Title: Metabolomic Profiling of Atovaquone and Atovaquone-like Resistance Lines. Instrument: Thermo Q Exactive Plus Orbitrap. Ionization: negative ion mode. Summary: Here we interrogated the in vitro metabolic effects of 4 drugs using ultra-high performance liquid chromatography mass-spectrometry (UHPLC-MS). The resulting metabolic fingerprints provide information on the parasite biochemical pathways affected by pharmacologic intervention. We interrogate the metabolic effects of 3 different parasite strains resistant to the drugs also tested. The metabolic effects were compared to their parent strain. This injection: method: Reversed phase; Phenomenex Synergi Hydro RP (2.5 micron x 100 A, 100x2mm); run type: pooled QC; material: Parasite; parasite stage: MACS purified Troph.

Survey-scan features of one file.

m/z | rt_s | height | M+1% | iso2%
125.061 | 890 | 1.3e5 | - | -
203.092 | 890 | 1.2e5 | - | -
698.689 | 890 | 1.2e5 | - | -
144.103 | 890 | 9.7e4 | - | -
196.025 | 891 | 4.2e5 | 9 | -
523.168 | 891 | 1.5e5 | 33 | -
468.224 | 892 | 4.3e5 | 22 | -
503.959 | 892 | 4.0e5 | - | -
137.024 | 892 | 4.0e5 | 9 | -
402.011 | 892 | 3.4e5 | - | -
240.124 | 892 | 1.8e5 | - | -
175.036 | 892 | 1.6e5 | - | -
397.060 | 892 | 1.3e5 | - | -
802.101 | 892 | 1.1e5 | - | -
289.010 | 892 | 1.7e5 | - | -
302.161 | 892 | 1.5e5 | - | -
431.192 | 892 | 9.8e4 | - | -
258.208 | 892 | 9.5e4 | - | -
168.103 | 893 | 2.9e5 | 12 | -
203.092 | 893 | 2.3e5 | - | -
362.602 | 893 | 2.1e5 | 35 | -
290.198 | 893 | 2.0e5 | - | -
261.135 | 893 | 1.4e5 | - | -
594.910 | 893 | 9.9e4 | - | -
202.108 | 893 | 2.9e5 | - | -
354.984 | 893 | 2.9e5 | - | -
337.035 | 893 | 1.5e5 | - | -
396.994 | 894 | 3.2e5 | - | -
266.152 | 894 | 2.4e5 | 17 | 40
240.485 | 894 | 1.3e5 | - | -
234.090 | 894 | 9.4e4 | - | -
354.975 | 895 | 3.7e5 | - | -
282.207 | 895 | 1.0e5 | - | -
265.009 | 895 | 9.6e4 | - | -
747.937 | 895 | 5.8e5 | 15 | -
129.056 | 895 | 5.5e5 | - | -
189.077 | 895 | 5.3e5 | - | -
547.733 | 895 | 4.4e5 | 53 | -
140.072 | 895 | 4.2e5 | - | -
264.994 | 895 | 4.0e5 | - | -
154.051 | 895 | 3.3e5 | - | -
534.197 | 895 | 3.0e5 | 22 | -
362.929 | 895 | 2.8e5 | - | -
142.124 | 895 | 2.6e5 | - | -
157.106 | 895 | 2.1e5 | - | -
205.072 | 895 | 1.8e5 | - | -
200.129 | 895 | 1.7e5 | - | -
278.116 | 895 | 1.4e5 | - | -
574.875 | 895 | 1.3e5 | - | -
199.097 | 895 | 1.2e5 | - | -
645.014 | 895 | 1.1e5 | - | -
353.030 | 895 | 1.1e5 | - | -
324.919 | 895 | 1.1e5 | - | -
731.942 | 895 | 1.0e5 | - | -
290.948 | 896 | 4.0e5 | - | -
314.234 | 896 | 3.7e5 | 13 | -
278.967 | 896 | 3.2e5 | - | -
305.045 | 896 | 3.0e5 | - | -
399.920 | 896 | 1.4e5 | - | -
272.223 | 896 | 1.1e5 | - | -
377.885 | 896 | 1.1e5 | - | -
568.858 | 896 | 1.1e5 | - | -
294.962 | 896 | 1.1e5 | - | -
115.004 | 896 | 1.1e5 | - | -
118.992 | 896 | 4.9e5 | - | -
143.071 | 896 | 4.5e5 | - | -
184.986 | 896 | 4.3e5 | - | -
258.099 | 896 | 4.3e5 | 13 | -
191.020 | 896 | 4.3e5 | 7 | -
176.936 | 896 | 3.8e5 | - | -
283.925 | 896 | 2.4e5 | - | -
131.944 | 896 | 1.6e5 | - | -
289.952 | 896 | 1.0e5 | - | -
133.014 | 897 | 7.2e5 | - | -
349.890 | 897 | 1.8e5 | - | -
291.407 | 897 | 1.3e5 | - | -
241.280 | 897 | 7.2e5 | - | -
796.871 | 897 | 4.7e5 | 13 | -
732.121 | 897 | 2.6e5 | - | -
818.853 | 897 | 2.4e5 | - | -
136.964 | 897 | 1.7e5 | - | -
716.126 | 897 | 1.7e5 | - | -
982.084 | 897 | 1.7e5 | 28 | -
583.823 | 897 | 1.5e5 | - | -
158.925 | 897 | 1.3e5 | - | -
117.929 | 897 | 1.2e5 | - | -
688.331 | 897 | 1.0e5 | 42 | -
115.076 | 898 | 3.3e5 | - | -
232.119 | 898 | 1.9e5 | - | -
571.079 | 898 | 1.7e5 | - | -
483.223 | 898 | 1.5e5 | 26 | -
202.072 | 898 | 1.5e5 | - | -
116.921 | 898 | 1.5e5 | - | -
132.923 | 898 | 1.3e5 | - | -
388.133 | 898 | 1.2e5 | - | -
264.996 | 899 | 5.0e5 | - | -
267.959 | 899 | 1.4e5 | - | -
148.964 | 899 | 1.3e5 | - | -
264.875 | 899 | 1.3e5 | - | -
264.339 | 899 | 1.1e5 | - | -
430.114 | 899 | 9.2e4 | - | -
585.076 | 899 | 3.4e5 | 21 | -
264.914 | 899 | 1.7e5 | - | -
579.185 | 899 | 1.6e5 | 55 | -
181.014 | 899 | 1.6e5 | - | -
325.126 | 899 | 1.4e5 | - | -
137.061 | 899 | 1.4e5 | - | -
297.187 | 899 | 9.9e4 | - | -
387.130 | 900 | 5.9e5 | - | -
213.964 | 900 | 2.4e5 | - | -
616.005 | 900 | 1.4e5 | - | -
213.077 | 900 | 1.3e5 | - | -
191.092 | 900 | 9.9e4 | - | -
142.087 | 900 | 9.5e4 | - | -
563.094 | 900 | 5.6e5 | 23 | -
395.102 | 900 | 5.5e5 | 19 | -
175.061 | 900 | 5.2e5 | - | -
603.261 | 900 | 3.5e5 | 33 | -
265.001 | 900 | 9.2e4 | - | -
163.061 | 901 | 6.7e5 | 8 | -
323.131 | 901 | 3.2e5 | 17 | -
169.087 | 901 | 2.3e5 | - | -
179.472 | 901 | 2.3e5 | - | -
386.190 | 901 | 1.8e5 | - | -
638.031 | 901 | 1.3e5 | - | -
264.909 | 901 | 3.6e5 | - | -
654.904 | 901 | 1.8e5 | - | -
196.134 | 901 | 1.2e5 | - | -
400.412 | 901 | 1.1e5 | - | -
542.297 | 902 | 7.1e5 | 25 | -
363.143 | 902 | 3.2e5 | 17 | -
364.877 | 902 | 3.2e5 | - | -
153.103 | 902 | 2.4e5 | - | -
471.224 | 902 | 1.8e5 | 18 | -
770.903 | 902 | 1.5e5 | - | -
288.975 | 902 | 1.4e5 | - | -
429.086 | 902 | 1.2e5 | - | -
264.897 | 902 | 1.1e5 | - | -
421.681 | 902 | 1.0e5 | - | -
308.978 | 902 | 9.6e4 | - | -
343.040 | 902 | 9.4e4 | - | -
462.177 | 902 | 9.1e4 | - | -
157.050 | 903 | 2.8e5 | - | -
539.118 | 903 | 2.6e5 | 67 | -
164.035 | 903 | 1.6e5 | - | -
655.297 | 903 | 1.2e5 | - | -
116.928 | 903 | 4.3e5 | - | -
934.135 | 903 | 2.0e5 | 31 | -
397.060 | 903 | 1.9e5 | - | -
520.609 | 903 | 1.4e5 | 41 | -
371.538 | 904 | 4.7e5 | 25 | -
129.092 | 904 | 3.7e5 | 11 | -
158.925 | 904 | 1.7e5 | - | -
580.929 | 904 | 1.4e5 | - | -
803.085 | 904 | 1.2e5 | - | -
225.062 | 904 | 1.1e5 | - | -
599.304 | 904 | 9.3e4 | - | -
504.943 | 904 | 6.4e5 | - | -
469.208 | 904 | 3.9e5 | 25 | 15
344.136 | 904 | 3.3e5 | - | -
784.150 | 904 | 2.1e5 | 33 | -
409.559 | 904 | 1.7e5 | 30 | -
966.930 | 904 | 1.7e5 | - | -
240.977 | 905 | 5.1e5 | - | -
199.061 | 905 | 1.7e5 | - | -
250.121 | 905 | 1.1e5 | - | -
264.909 | 905 | 1.1e5 | - | -
401.561 | 906 | 4.0e5 | 25 | -
303.192 | 906 | 3.4e5 | - | -
442.017 | 906 | 2.7e5 | - | -
550.632 | 906 | 2.0e5 | 41 | -
508.976 | 906 | 1.7e5 | - | -
199.969 | 906 | 1.5e5 | - | -
418.955 | 906 | 1.3e5 | - | -
165.041 | 906 | 1.1e5 | - | -
442.093 | 906 | 1.0e5 | - | -
989.957 | 906 | 5.7e5 | 23 | 10
286.166 | 906 | 1.7e5 | - | -
826.112 | 906 | 1.3e5 | - | -
513.448 | 906 | 1.1e5 | - | -
158.923 | 907 | 3.3e5 | - | -
272.161 | 908 | 2.1e5 | 17 | -
238.892 | 908 | 3.1e5 | - | -
200.093 | 908 | 1.9e5 | - | -
505.870 | 908 | 1.2e5 | - | -
239.059 | 908 | 1.0e5 | - | -
279.148 | 908 | 1.0e5 | - | -
603.956 | 909 | 3.6e5 | - | -
532.443 | 909 | 1.5e5 | - | -
505.874 | 909 | 1.2e5 | - | -
506.103 | 909 | 1.2e5 | - | -
450.152 | 909 | 1.1e5 | - | -
252.992 | 910 | 1.1e5 | - | -
238.072 | 910 | 2.2e5 | - | -
357.276 | 910 | 1.2e5 | - | -
158.923 | 911 | 3.4e5 | - | -
195.150 | 911 | 2.9e5 | 13 | -
524.961 | 911 | 2.9e5 | - | -
401.016 | 911 | 2.1e5 | - | -
528.974 | 911 | 2.0e5 | - | -
